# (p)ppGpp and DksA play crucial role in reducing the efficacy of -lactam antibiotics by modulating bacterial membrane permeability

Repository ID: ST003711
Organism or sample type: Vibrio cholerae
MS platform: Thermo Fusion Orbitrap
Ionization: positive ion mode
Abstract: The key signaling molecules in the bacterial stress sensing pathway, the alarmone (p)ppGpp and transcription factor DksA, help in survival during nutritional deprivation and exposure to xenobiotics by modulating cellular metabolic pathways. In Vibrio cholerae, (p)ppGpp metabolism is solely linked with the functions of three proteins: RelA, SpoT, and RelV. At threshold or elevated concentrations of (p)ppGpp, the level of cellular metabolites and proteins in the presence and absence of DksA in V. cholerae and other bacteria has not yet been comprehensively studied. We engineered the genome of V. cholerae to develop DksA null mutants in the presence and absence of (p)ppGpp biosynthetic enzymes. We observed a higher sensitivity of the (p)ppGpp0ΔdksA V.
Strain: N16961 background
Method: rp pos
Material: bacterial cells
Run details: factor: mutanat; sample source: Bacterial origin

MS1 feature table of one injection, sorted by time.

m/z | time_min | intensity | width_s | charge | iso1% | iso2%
76.0395 | 4.91 | 4.7e3 | 43 | - | - | -
117.9894 | 4.91 | 4.3e3 | 51 | - | - | -
187.0965 | 4.91 | 3.8e3 | 25 | - | - | -
359.2291 | 4.94 | 3.2e4 | 5 | - | - | -
508.1073 | 4.94 | 2.6e4 | 5 | - | - | -
331.1978 | 4.94 | 1.6e4 | 11 | - | - | -
141.0910 | 4.94 | 1.1e4 | 28 | - | - | -
423.2353 | 4.94 | 1.0e4 | 7 | - | - | -
223.1693 | 4.94 | 6.3e3 | 167 | - | - | -
348.1593 | 4.94 | 6.3e3 | 20 | - | - | -
171.1016 | 4.94 | 6.1e3 | 158 | - | - | -
145.0496 | 4.94 | 5.4e3 | 43 | - | - | -
195.1380 | 4.94 | 5.1e3 | 145 | - | - | -
128.1071 | 4.94 | 4.4e3 | 16 | - | - | -
140.9525 | 4.94 | 3.9e3 | 18 | - | - | -
367.8719 | 4.97 | 2.5e4 | 7 | 3 | 51 | -
516.6629 | 4.97 | 9.1e3 | 11 | - | - | -
565.8122 | 4.97 | 9.1e3 | 7 | - | - | -
306.2429 | 4.97 | 4.8e3 | 16 | - | - | -
206.0668 | 4.97 | 4.5e3 | 28 | - | - | -
521.3353 | 5.00 | 3.1e4 | 5 | - | - | -
485.3586 | 5.00 | 1.8e4 | 7 | - | - | -
298.0820 | 5.00 | 8.6e3 | 80 | - | - | -
265.1961 | 5.00 | 6.3e3 | 7 | - | - | -
300.1918 | 5.03 | 3.2e4 | 12 | - | - | -
167.0131 | 5.03 | 2.6e4 | 190 | - | - | -
437.5616 | 5.03 | 2.2e4 | 7 | - | - | -
422.2218 | 5.03 | 1.0e4 | 9 | - | - | -
208.1777 | 5.03 | 7.4e3 | 227 | - | - | -
280.9936 | 5.03 | 6.9e3 | 142 | - | - | -
125.1326 | 5.03 | 5.4e3 | 105 | - | - | -
72.0809 | 5.03 | 4.4e3 | 18 | - | - | -
104.0708 | 5.03 | 3.3e3 | 16 | - | - | -
376.6824 | 5.06 | 3.6e4 | 7 | - | - | -
385.7423 | 5.06 | 2.5e4 | 14 | 2 | 44 | -
404.1268 | 5.06 | 1.0e4 | 82 | - | - | -
455.4073 | 5.06 | 6.3e3 | 16 | - | - | -
440.5655 | 5.06 | 4.8e3 | 9 | - | - | -
117.1023 | 5.06 | 4.7e3 | 35 | - | - | -
181.0711 | 5.09 | 7.0e3 | 259 | - | - | -
86.1047 | 5.09 | 5.0e3 | 14 | - | - | -
285.2788 | 5.09 | 4.9e3 | 14 | - | - | -
389.2033 | 5.12 | 8.1e3 | 12 | - | - | -
165.1387 | 5.12 | 5.3e3 | 37 | - | - | -
581.7594 | 5.15 | 4.0e4 | 7 | 2 | 48 | -
499.7796 | 5.15 | 3.1e4 | 7 | - | - | -
141.0908 | 5.15 | 1.0e4 | 12 | - | - | -
84.0445 | 5.15 | 7.0e3 | 252 | - | - | -
281.2476 | 5.15 | 4.3e3 | 21 | - | - | -
447.2450 | 5.18 | 1.5e4 | 9 | - | - | -
183.1013 | 5.18 | 8.8e3 | 18 | - | - | -
313.2141 | 5.18 | 5.4e3 | 51 | - | - | -
359.2654 | 5.24 | 9.8e3 | 14 | - | - | -
237.1829 | 5.24 | 5.9e3 | 32 | - | - | -
187.0714 | 5.24 | 4.5e3 | 9 | - | - | -
253.2526 | 5.24 | 4.0e3 | 16 | - | - | -
360.2017 | 5.27 | 3.8e4 | 5 | - | - | -
785.3307 | 5.27 | 3.7e4 | 5 | 2 | 77 | -
376.6160 | 5.27 | 3.5e4 | 7 | 2 | 35 | -
433.2295 | 5.27 | 3.4e4 | 7 | - | - | -
524.2589 | 5.27 | 2.6e4 | 7 | 2 | 49 | -
247.6397 | 5.27 | 2.6e4 | 7 | - | - | -
185.1536 | 5.27 | 2.0e4 | 353 | - | - | -
384.5985 | 5.27 | 1.6e4 | 5 | - | - | -
387.6071 | 5.27 | 1.3e4 | 9 | - | - | -
774.2071 | 5.27 | 1.1e4 | 7 | - | - | -
345.2133 | 5.27 | 1.0e4 | 7 | - | - | -
810.1330 | 5.27 | 9.6e3 | 16 | - | - | -
493.2932 | 5.27 | 8.0e3 | 12 | - | - | -
217.1071 | 5.27 | 6.7e3 | 66 | - | - | -
226.1591 | 5.27 | 4.7e3 | 16 | - | - | -
316.6844 | 5.30 | 2.9e4 | 7 | - | - | -
375.1877 | 5.30 | 2.3e4 | 12 | - | - | -
348.1767 | 5.30 | 2.1e4 | 5 | - | - | -
643.8020 | 5.30 | 8.9e3 | 7 | - | - | -
213.1598 | 5.30 | 7.1e3 | 11 | - | - | -
211.2057 | 5.30 | 5.6e3 | 28 | - | - | -
100.1122 | 5.30 | 5.1e3 | 51 | - | - | -
118.0945 | 5.30 | 3.8e3 | 14 | - | - | -
265.1960 | 5.33 | 2.3e4 | 11 | - | - | -
445.7550 | 5.33 | 1.8e4 | 5 | - | - | -
153.0339 | 5.33 | 1.8e4 | 195 | - | - | -
269.6291 | 5.33 | 1.6e4 | 5 | - | - | -
331.1977 | 5.33 | 1.4e4 | 7 | - | - | -
359.2291 | 5.33 | 1.2e4 | 9 | - | - | -
71.0493 | 5.33 | 7.7e3 | 165 | - | - | -
505.9183 | 5.36 | 4.2e4 | 7 | 3 | 71 | -
237.0793 | 5.36 | 3.2e4 | 284 | - | - | -
169.0472 | 5.36 | 1.5e4 | 7 | - | - | -
519.1389 | 5.36 | 1.1e4 | 92 | - | - | -
141.0909 | 5.36 | 1.0e4 | 9 | - | - | -
389.2396 | 5.36 | 9.7e3 | 12 | - | - | -
361.2073 | 5.36 | 8.3e3 | 11 | - | - | -
347.1927 | 5.36 | 6.2e3 | 12 | - | - | -
421.3222 | 5.36 | 5.9e3 | 62 | - | - | -
195.1380 | 5.36 | 5.0e3 | 55 | - | - | -
151.9746 | 5.36 | 4.8e3 | 46 | - | - | -
213.1486 | 5.36 | 4.2e3 | 30 | - | - | -
227.1642 | 5.36 | 4.1e3 | 27 | - | - | -
173.0795 | 5.36 | 3.8e3 | 52 | - | - | -
457.6785 | 5.39 | 3.2e4 | 9 | 2 | 48 | -
332.2180 | 5.39 | 3.2e4 | 11 | - | - | -
370.1358 | 5.39 | 1.8e4 | 7 | - | - | -
418.7350 | 5.39 | 1.5e4 | 9 | - | - | -
72.0445 | 5.39 | 6.8e3 | 332 | - | - | -
398.1308 | 5.39 | 6.6e3 | 11 | - | - | -
171.1744 | 5.39 | 5.7e3 | 16 | - | - | -
159.1016 | 5.39 | 5.5e3 | 147 | - | - | -
129.0545 | 5.39 | 5.4e3 | 14 | - | - | -
76.0395 | 5.39 | 5.3e3 | 16 | - | - | -
376.2598 | 5.39 | 3.9e3 | 11 | - | - | -
358.1973 | 5.42 | 3.1e4 | 7 | - | - | -
294.1449 | 5.42 | 2.7e4 | 11 | - | - | -
377.2075 | 5.42 | 2.1e4 | 12 | - | - | -
348.1593 | 5.42 | 8.7e3 | 21 | - | - | -
248.9674 | 5.42 | 5.8e3 | 80 | - | - | -
229.1799 | 5.42 | 4.1e3 | 11 | - | - | -
311.0987 | 5.45 | 3.9e4 | 11 | - | - | -
345.0430 | 5.45 | 7.4e3 | 18 | - | - | -
300.1377 | 5.48 | 3.0e4 | 5 | - | - | -
504.2616 | 5.48 | 2.4e4 | 5 | - | - | -
167.1067 | 5.48 | 1.4e4 | 128 | - | - | -
403.2182 | 5.48 | 6.6e3 | 16 | - | - | -
72.0809 | 5.48 | 4.6e3 | 21 | - | - | -
255.1956 | 5.48 | 3.8e3 | 9 | - | - | -
403.1276 | 5.51 | 4.2e4 | 262 | - | - | -
585.3748 | 5.51 | 1.4e4 | 7 | - | - | -
141.0910 | 5.51 | 1.3e4 | 16 | - | - | -
460.2401 | 5.51 | 7.6e3 | 11 | - | - | -
225.1851 | 5.51 | 6.1e3 | 48 | - | - | -
345.1948 | 5.51 | 5.2e3 | 37 | - | - | -
181.0855 | 5.51 | 3.7e3 | 16 | - | - | -
239.1489 | 5.53 | 3.3e4 | 9 | - | - | -
461.2244 | 5.53 | 3.0e4 | 7 | - | - | -
227.1754 | 5.53 | 2.8e4 | 5 | - | - | -
750.2095 | 5.53 | 2.3e4 | 7 | - | - | -
560.0695 | 5.53 | 2.1e4 | 12 | - | - | -
463.0540 | 5.53 | 1.4e4 | 11 | - | - | -
568.0517 | 5.53 | 1.2e4 | 7 | - | - | -
389.2033 | 5.53 | 8.4e3 | 18 | - | - | -
159.0652 | 5.53 | 5.5e3 | 64 | - | - | -
265.2527 | 5.53 | 5.4e3 | 50 | - | - | -
430.0886 | 5.53 | 4.7e3 | 30 | - | - | -
313.1987 | 5.53 | 4.4e3 | 16 | - | - | -
306.2429 | 5.53 | 3.8e3 | 12 | - | - | -
476.1876 | 5.56 | 3.6e4 | 5 | - | - | -
348.1766 | 5.56 | 2.0e4 | 7 | - | - | -
330.2024 | 5.56 | 1.9e4 | 12 | - | - | -
583.2742 | 5.56 | 1.4e4 | 7 | - | - | -
567.2775 | 5.59 | 3.1e4 | 7 | - | - | -
318.1660 | 5.59 | 1.8e4 | 14 | - | - | -
279.2724 | 5.59 | 4.5e3 | 27 | - | - | -
173.0288 | 5.59 | 4.4e3 | 28 | - | - | -
237.1852 | 5.59 | 3.2e3 | 18 | - | - | -
105.0398 | 5.59 | 3.2e3 | 14 | - | - | -
474.2923 | 5.62 | 1.4e4 | 7 | - | - | -
534.9289 | 5.62 | 1.3e4 | 7 | - | - | -
112.0758 | 5.62 | 4.3e3 | 16 | - | - | -
281.0512 | 5.62 | 3.6e3 | 16 | - | - | -
196.0039 | 5.65 | 3.3e4 | 11 | - | - | -
231.0434 | 5.65 | 2.2e4 | 9 | - | - | -
332.1817 | 5.65 | 2.1e4 | 9 | - | - | -
376.1716 | 5.65 | 1.4e4 | 9 | - | - | -
253.0254 | 5.65 | 1.0e4 | 11 | - | - | -
243.1829 | 5.65 | 9.1e3 | 7 | - | - | -
332.2181 | 5.65 | 8.7e3 | 7 | - | - | -
211.2057 | 5.65 | 4.9e3 | 39 | - | - | -
227.1643 | 5.65 | 3.9e3 | 20 | - | - | -
171.0628 | 5.68 | 1.6e4 | 21 | - | - | -
185.0806 | 5.68 | 7.6e3 | 23 | - | - | -
384.7722 | 5.68 | 6.4e3 | 29 | - | - | -
236.2091 | 5.68 | 6.4e3 | 41 | - | - | -
156.1464 | 5.68 | 6.0e3 | 99 | - | - | -
137.0598 | 5.68 | 4.8e3 | 39 | - | - | -
222.1125 | 5.68 | 4.7e3 | 37 | - | - | -
149.0809 | 5.71 | 7.6e3 | 16 | - | - | -
108.0809 | 5.71 | 5.6e3 | 99 | - | - | -
226.1591 | 5.71 | 5.4e3 | 101 | - | - | -
229.1435 | 5.71 | 4.8e3 | 11 | - | - | -
341.2664 | 5.71 | 4.3e3 | 25 | - | - | -
175.1104 | 5.71 | 3.4e3 | 36 | - | - | -
505.2407 | 5.74 | 2.2e4 | 5 | - | - | -
100.1122 | 5.74 | 8.3e3 | 87 | - | - | -
201.1122 | 5.74 | 4.0e3 | 25 | - | - | -
792.0807 | 5.77 | 3.7e4 | 7 | - | - | -
397.0460 | 5.77 | 3.1e4 | 7 | - | - | -
407.5351 | 5.77 | 1.1e4 | 9 | - | - | -
256.0928 | 5.77 | 6.6e3 | 7 | - | - | -
267.2320 | 5.77 | 3.5e3 | 14 | - | - | -
141.0909 | 5.80 | 1.0e4 | 18 | - | - | -
307.1905 | 5.80 | 5.2e3 | 211 | - | - | -
181.0020 | 5.80 | 4.6e3 | 14 | - | - | -
474.2559 | 5.83 | 3.9e4 | 9 | 1 | 20 | -
548.7673 | 5.83 | 3.3e4 | 7 | 2 | 44 | -
302.2075 | 5.83 | 2.8e4 | 5 | - | - | -
483.7319 | 5.83 | 2.1e4 | 5 | - | - | -
460.2401 | 5.83 | 1.7e4 | 7 | - | - | -
359.2654 | 5.83 | 1.6e4 | 7 | - | - | -
113.0598 | 5.83 | 1.5e4 | 252 | - | - | -
588.2990 | 5.83 | 1.3e4 | 9 | - | - | -
551.7907 | 5.83 | 9.3e3 | 7 | - | - | -
529.2656 | 5.83 | 8.7e3 | 12 | 3 | 82 | -
72.0809 | 5.83 | 8.3e3 | 16 | - | - | -
199.0943 | 5.83 | 4.9e3 | 28 | - | - | -
371.7184 | 5.86 | 3.8e4 | 7 | - | - | -
473.2720 | 5.86 | 3.2e4 | 5 | - | - | -
102.0915 | 5.86 | 2.3e4 | 328 | - | - | -
567.3138 | 5.86 | 1.9e4 | 9 | - | - | -
286.1762 | 5.86 | 1.2e4 | 11 | - | - | -
180.1363 | 5.86 | 1.1e4 | 7 | - | - | -
302.1445 | 5.86 | 5.7e3 | 27 | - | - | -
146.0812 | 5.86 | 3.9e3 | 28 | - | - | -
449.2242 | 5.89 | 1.3e4 | 7 | - | - | -
566.8144 | 5.89 | 1.3e4 | 9 | - | - | -
130.1591 | 5.89 | 1.2e4 | 18 | - | - | -
417.2348 | 5.89 | 1.0e4 | 11 | - | - | -
328.7026 | 5.89 | 7.9e3 | 9 | - | - | -
136.0757 | 5.89 | 4.5e3 | 41 | - | - | -
162.9914 | 5.92 | 3.1e4 | 121 | - | - | -
372.1059 | 5.92 | 1.4e4 | 80 | - | - | -
513.3034 | 5.92 | 7.7e3 | 12 | - | - | -
525.2852 | 5.92 | 5.6e3 | 7 | - | - | -
163.1481 | 5.92 | 4.9e3 | 30 | - | - | -
348.1595 | 5.92 | 3.3e3 | 14 | - | - | -
185.0808 | 5.95 | 2.4e4 | 12 | - | - | -
360.2131 | 5.95 | 1.7e4 | 7 | - | - | -
354.2081 | 5.95 | 1.5e4 | 5 | - | - | -
440.7244 | 5.95 | 1.5e4 | 7 | - | - | -
284.2666 | 5.95 | 6.4e3 | 151 | - | - | -
137.0296 | 5.95 | 6.4e3 | 108 | - | - | -
195.1228 | 5.95 | 5.3e3 | 80 | - | - | -
227.2370 | 5.95 | 5.0e3 | 32 | - | - | -
243.2319 | 5.95 | 4.8e3 | 36 | - | - | -
165.0910 | 5.98 | 1.7e4 | 30 | - | - | -
469.0991 | 5.98 | 5.8e3 | 91 | - | - | -
103.0060 | 5.98 | 3.2e3 | 16 | - | - | -
344.1817 | 6.01 | 1.3e4 | 7 | - | - | -
330.2025 | 6.01 | 1.1e4 | 7 | - | - | -
251.2006 | 6.01 | 5.1e3 | 14 | - | - | -
203.1642 | 6.01 | 4.9e3 | 69 | - | - | -
376.2596 | 6.01 | 4.9e3 | 28 | - | - | -
445.2533 | 6.04 | 3.9e4 | 5 | - | - | -
185.0808 | 6.04 | 3.4e4 | 11 | - | - | -
183.1016 | 6.04 | 1.1e4 | 46 | - | - | -
141.0908 | 6.04 | 1.0e4 | 16 | - | - | -
352.1505 | 6.04 | 7.5e3 | 11 | - | - | -
703.3441 | 6.04 | 7.3e3 | 7 | - | - | -
430.2478 | 6.04 | 7.0e3 | 9 | - | - | -
265.2526 | 6.04 | 5.9e3 | 76 | - | - | -
137.0962 | 6.04 | 5.9e3 | 112 | - | - | -
249.1850 | 6.04 | 5.7e3 | 37 | - | - | -
241.1799 | 6.04 | 4.6e3 | 43 | - | - | -
229.1798 | 6.04 | 3.8e3 | 9 | - | - | -
261.1445 | 6.07 | 2.7e4 | 11 | - | - | -
207.0628 | 6.07 | 2.5e4 | 21 | - | - | -
243.1339 | 6.07 | 1.8e4 | 9 | - | - | -
130.9653 | 6.07 | 1.0e4 | 126 | - | - | -
118.0500 | 6.07 | 4.9e3 | 11 | - | - | -
305.1571 | 6.10 | 4.0e4 | 7 | - | - | -
665.3236 | 6.10 | 3.5e4 | 7 | 2 | 71 | -
283.1752 | 6.10 | 3.5e4 | 5 | - | - | -
516.2665 | 6.10 | 2.1e4 | 7 | - | - | -
502.2873 | 6.10 | 7.0e3 | 28 | - | - | -
360.2199 | 6.10 | 6.1e3 | 14 | - | - | -
151.1482 | 6.10 | 5.3e3 | 57 | - | - | -
161.0961 | 6.10 | 4.7e3 | 57 | - | - | -
206.0669 | 6.10 | 4.3e3 | 16 | - | - | -
368.1794 | 6.13 | 2.9e4 | 7 | - | - | -
487.7616 | 6.13 | 2.2e4 | 7 | - | - | -
494.7691 | 6.13 | 1.2e4 | 11 | - | - | -
279.2725 | 6.13 | 3.8e3 | 20 | - | - | -
491.7460 | 6.16 | 2.5e4 | 7 | - | - | -
181.0288 | 6.16 | 1.4e4 | 190 | - | - | -
138.0549 | 6.16 | 1.2e4 | 21 | - | - | -
149.0961 | 6.16 | 5.7e3 | 44 | - | - | -
213.1485 | 6.16 | 5.3e3 | 18 | - | - | -
159.1380 | 6.16 | 5.2e3 | 51 | - | - | -
341.2665 | 6.16 | 5.1e3 | 18 | - | - | -
117.1023 | 6.16 | 4.9e3 | 48 | - | - | -
284.9286 | 6.16 | 4.1e3 | 16 | - | - | -
201.1121 | 6.16 | 3.9e3 | 39 | - | - | -
145.0860 | 6.16 | 3.5e3 | 18 | - | - | -
205.0119 | 6.19 | 8.5e3 | 158 | - | - | -
149.9974 | 6.19 | 7.7e3 | 146 | - | - | -
359.8854 | 6.19 | 6.9e3 | 28 | - | - | -
358.1975 | 6.19 | 6.7e3 | 14 | - | - | -
372.3192 | 6.19 | 6.0e3 | 68 | - | - | -
421.3223 | 6.19 | 5.8e3 | 11 | - | - | -
281.2476 | 6.19 | 5.1e3 | 59 | - | - | -
185.1900 | 6.19 | 5.0e3 | 89 | - | - | -
537.0992 | 6.19 | 4.7e3 | 20 | - | - | -
128.1071 | 6.19 | 4.5e3 | 27 | - | - | -
175.1115 | 6.19 | 4.2e3 | 21 | - | - | -
217.1798 | 6.22 | 2.1e4 | 325 | - | - | -
401.2192 | 6.22 | 2.1e4 | 9 | - | - | -
360.2383 | 6.22 | 1.2e4 | 11 | - | - | -
561.2883 | 6.22 | 1.1e4 | 5 | - | - | -
512.2708 | 6.22 | 9.8e3 | 21 | - | - | -
294.1371 | 6.22 | 8.1e3 | 12 | - | - | -
299.1264 | 6.22 | 6.2e3 | 211 | - | - | -
139.0503 | 6.22 | 4.6e3 | 37 | - | - | -
118.0945 | 6.22 | 4.5e3 | 14 | - | - | -
153.0068 | 6.22 | 3.6e3 | 23 | - | - | -
346.2337 | 6.25 | 2.3e4 | 5 | - | - | -
420.2288 | 6.25 | 1.1e4 | 11 | - | - | -
601.3252 | 6.25 | 9.0e3 | 7 | - | - | -
421.2792 | 6.25 | 6.2e3 | 12 | - | - | -
215.0891 | 6.25 | 5.7e3 | 7 | - | - | -
116.0166 | 6.25 | 4.5e3 | 27 | - | - | -
165.1387 | 6.25 | 3.9e3 | 55 | - | - | -
373.0379 | 6.28 | 1.5e4 | 9 | - | - | -
435.2458 | 6.28 | 1.0e4 | 9 | - | - | -
400.7295 | 6.28 | 7.7e3 | 7 | - | - | -
147.0139 | 6.28 | 6.9e3 | 128 | - | - | -
172.1413 | 6.28 | 4.4e3 | 25 | - | - | -
263.2492 | 6.28 | 4.2e3 | 14 | - | - | -
195.0998 | 6.28 | 3.9e3 | 11 | - | - | -
417.2344 | 6.31 | 3.8e4 | 9 | - | - | -
88.0758 | 6.31 | 3.3e4 | 330 | - | - | -
456.2819 | 6.31 | 2.8e4 | 7 | - | - | -
338.6887 | 6.31 | 1.8e4 | 7 | - | - | -
138.0550 | 6.31 | 1.4e4 | 20 | - | - | -
550.2003 | 6.31 | 8.7e3 | 11 | - | - | -
241.2050 | 6.31 | 6.5e3 | 64 | - | - | -
113.0190 | 6.31 | 5.8e3 | 55 | - | - | -
334.1761 | 6.31 | 5.3e3 | 12 | - | - | -
430.0887 | 6.31 | 4.9e3 | 20 | - | - | -
335.8807 | 6.31 | 4.1e3 | 28 | - | - | -
167.0682 | 6.31 | 4.0e3 | 41 | - | - | -
235.2462 | 6.31 | 3.5e3 | 37 | - | - | -
389.2395 | 6.34 | 4.1e4 | 7 | - | - | -
115.0755 | 6.34 | 2.8e4 | 441 | - | - | -
387.2240 | 6.34 | 2.2e4 | 5 | - | - | -
512.6053 | 6.34 | 1.0e4 | 18 | - | - | -
253.2165 | 6.34 | 7.4e3 | 28 | - | - | -
137.0594 | 6.34 | 5.9e3 | 12 | - | - | -
422.2323 | 6.34 | 5.7e3 | 9 | - | - | -
238.0790 | 6.34 | 5.7e3 | 99 | - | - | -
171.1744 | 6.34 | 4.9e3 | 48 | - | - | -
129.0547 | 6.34 | 4.8e3 | 28 | - | - | -
86.0966 | 6.34 | 4.7e3 | 14 | - | - | -
512.9395 | 6.34 | 3.9e3 | 12 | - | - | -
143.1067 | 6.36 | 3.0e4 | 328 | - | - | -
263.1424 | 6.36 | 1.8e4 | 5 | - | - | -
593.1579 | 6.36 | 9.0e3 | 202 | - | - | -
429.2708 | 6.36 | 7.9e3 | 12 | - | - | -
169.0472 | 6.36 | 6.7e3 | 11 | - | - | -
306.2429 | 6.36 | 5.6e3 | 28 | - | - | -
225.1851 | 6.36 | 5.5e3 | 35 | - | - | -
229.1799 | 6.36 | 5.0e3 | 34 | - | - | -
414.2349 | 6.36 | 4.4e3 | 7 | - | - | -
141.0659 | 6.36 | 3.6e3 | 9 | - | - | -
502.2871 | 6.39 | 3.1e4 | 7 | - | - | -
416.2279 | 6.39 | 2.1e4 | 5 | - | - | -
459.2762 | 6.39 | 8.4e3 | 25 | 2 | 63 | -
302.1445 | 6.39 | 5.4e3 | 14 | - | - | -
119.0856 | 6.39 | 5.2e3 | 50 | - | - | -
255.1956 | 6.39 | 4.7e3 | 12 | - | - | -
115.0383 | 6.39 | 4.5e3 | 69 | - | - | -
197.1150 | 6.39 | 4.5e3 | 25 | - | - | -
320.2877 | 6.39 | 4.4e3 | 12 | - | - | -
104.0707 | 6.39 | 3.7e3 | 21 | - | - | -
477.1463 | 6.42 | 2.9e4 | 289 | - | - | -
508.2746 | 6.42 | 1.3e4 | 7 | - | - | -
223.2056 | 6.42 | 1.2e4 | 385 | - | - | -
455.4073 | 6.42 | 7.7e3 | 131 | - | - | -
426.5668 | 6.42 | 6.5e3 | 12 | - | - | -
151.9746 | 6.42 | 4.6e3 | 66 | - | - | -
177.0071 | 6.42 | 4.3e3 | 32 | - | - | -
173.0288 | 6.42 | 4.1e3 | 20 | - | - | -
418.0511 | 6.45 | 2.1e4 | 7 | - | - | -
365.7084 | 6.45 | 2.1e4 | 7 | - | - | -
306.5201 | 6.45 | 7.0e3 | 12 | - | - | -
110.1047 | 6.45 | 4.5e3 | 14 | - | - | -
365.2290 | 6.48 | 3.8e4 | 9 | 2 | 37 | -
450.2166 | 6.48 | 3.6e4 | 7 | 2 | 50 | -
399.2603 | 6.48 | 3.1e4 | 7 | - | - | -
195.0877 | 6.48 | 1.4e4 | 500 | - | - | -
141.0910 | 6.48 | 1.2e4 | 39 | - | - | -
169.0860 | 6.48 | 9.1e3 | 43 | - | - | -
357.2134 | 6.48 | 8.8e3 | 21 | - | - | -
523.7726 | 6.48 | 7.6e3 | 7 | - | - | -
280.0968 | 6.48 | 5.5e3 | 25 | - | - | -
165.9255 | 6.48 | 4.7e3 | 14 | - | - | -
118.0500 | 6.48 | 4.6e3 | 23 | - | - | -
209.1149 | 6.48 | 4.3e3 | 9 | - | - | -
82.9450 | 6.48 | 4.0e3 | 11 | - | - | -
162.9914 | 6.51 | 3.2e4 | 37 | - | - | -
402.1986 | 6.51 | 2.0e4 | 5 | - | - | -
241.2162 | 6.51 | 1.8e4 | 523 | - | - | -
543.7932 | 6.51 | 1.3e4 | 7 | - | - | -
86.0602 | 6.51 | 8.0e3 | 154 | - | - | -
155.0703 | 6.51 | 5.5e3 | 103 | - | - | -
149.0962 | 6.51 | 5.3e3 | 23 | - | - | -
153.0071 | 6.51 | 5.1e3 | 12 | - | - | -
126.0551 | 6.51 | 3.8e3 | 43 | - | - | -
255.1721 | 6.54 | 8.7e3 | 128 | - | - | -
112.1203 | 6.54 | 8.0e3 | 197 | - | - | -
191.0679 | 6.54 | 6.7e3 | 18 | - | - | -
237.1828 | 6.54 | 5.6e3 | 53 | - | - | -
